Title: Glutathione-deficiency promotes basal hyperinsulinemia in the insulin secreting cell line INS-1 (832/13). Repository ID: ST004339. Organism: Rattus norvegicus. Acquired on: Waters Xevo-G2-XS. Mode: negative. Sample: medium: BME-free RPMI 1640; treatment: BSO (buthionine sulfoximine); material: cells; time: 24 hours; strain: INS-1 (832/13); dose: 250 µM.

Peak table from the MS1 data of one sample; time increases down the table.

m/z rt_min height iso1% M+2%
237.090 10.32 8.6e4 - -
269.246 10.32 7.3e3 - -
238.094 10.35 7.7e3 - -
256.958 10.36 1.4e4 - -
221.028 10.36 1.5e4 - -
221.031 10.39 1.4e4 - -
248.079 10.39 5.2e3 - -
282.251 10.40 8.4e3 - -
269.249 10.40 7.3e3 - -
242.101 10.45 5.8e3 - -
282.251 10.51 7.2e3 - -
265.149 10.56 1.1e4 - -
282.254 10.57 7.4e3 - -
242.104 10.60 5.7e3 - -
256.958 10.66 1.2e4 - -
221.031 10.69 1.1e4 - -
282.251 10.76 8.9e3 - -
269.246 10.79 6.9e3 - -
269.249 10.80 7.1e3 - -
256.958 10.81 1.2e4 - -
265.146 10.88 1.3e4 - -
221.031 10.95 8.9e3 - -
232.922 10.96 2.0e4 - -
282.251 10.97 9.7e3 - -
269.246 10.97 6.7e3 - -
269.249 11.01 7.0e3 - -
265.149 11.02 1.3e4 - -
269.249 11.04 7.0e3 - -
254.905 11.07 5.4e3 - -
282.251 11.08 9.0e3 - -
221.028 11.08 8.0e3 - -
256.962 11.09 1.4e4 - -
269.246 11.10 6.9e3 - -
135.944 11.12 1.3e4 - -
137.939 11.12 5.3e3 - -
282.254 11.21 9.0e3 - -
269.249 11.25 7.3e3 20 -
265.146 11.30 1.4e4 - -
282.251 11.32 8.2e3 - -
254.905 11.32 6.1e3 - -
254.908 11.40 6.0e3 - -
221.031 11.44 8.0e3 - -
282.254 11.47 8.1e3 - -
284.270 11.48 2.0e4 - -
254.905 11.49 7.4e3 - -
284.267 11.52 2.1e4 - -
269.249 11.52 6.8e3 - -
282.251 11.52 8.9e3 - -
221.031 11.52 8.3e3 - -
269.246 11.54 6.9e3 - -
254.905 11.56 8.0e3 - -
282.254 11.58 8.4e3 - -
282.251 11.61 7.8e3 - -
269.246 11.67 6.7e3 - -
232.922 11.74 5.4e4 - -
256.958 11.74 2.5e4 18 -
232.925 11.81 5.3e4 - -
221.028 11.81 8.2e3 - -
234.920 11.84 6.5e3 - -
135.944 11.84 6.2e3 - -
257.960 11.87 5.9e3 - -
278.941 11.89 5.3e3 - -
232.925 11.91 6.0e4 - -
232.925 11.97 6.4e4 - -
256.962 11.98 3.1e4 - -
